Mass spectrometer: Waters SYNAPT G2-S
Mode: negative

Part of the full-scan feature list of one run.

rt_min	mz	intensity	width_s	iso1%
3.12	451.124	3.5e2	9	-
3.12	387.130	3.2e2	11	-
3.12	195.066	3.0e2	11	-
3.15	404.183	2.6e3	4	-
3.15	307.176	2.1e3	5	-
3.15	287.150	1.5e3	11	-
3.15	211.061	9.9e2	5	-
3.15	269.101	6.6e2	9	-
3.15	489.139	4.7e2	13	-
3.15	334.132	3.1e2	14	-
3.15	178.087	3.0e2	10	-
3.15	265.107	2.9e2	11	-
3.16	379.213	3.1e3	5	-
3.16	262.112	2.6e3	5	-
3.16	431.193	1.9e3	8	17
3.16	133.069	7.2e2	6	-
3.16	124.007	5.1e2	10	-
3.16	315.181	4.8e2	15	-
3.16	185.118	4.4e2	7	-
3.16	267.087	4.4e2	3	-
3.16	411.130	3.9e2	12	-
3.16	282.098	3.8e2	10	-
3.16	429.083	3.1e2	21	-
3.18	248.093	3.8e3	4	17
3.18	358.150	3.3e3	4	-
3.18	637.142	3.1e3	5	22
3.18	236.093	1.8e3	4	-
3.18	276.091	1.7e3	5	-
3.18	431.191	1.2e3	10	25
3.18	199.134	9.0e2	4	-
3.18	243.124	8.8e2	9	-
3.18	266.140	8.4e2	6	-
3.18	253.058	6.7e2	5	-
3.18	238.109	6.1e2	5	-
3.18	317.159	6.1e2	4	-
3.18	429.177	6.0e2	8	-
3.18	565.120	4.2e2	16	-
3.18	320.081	4.1e2	4	-
3.18	405.177	3.0e2	27	-
3.18	263.129	2.9e2	8	-
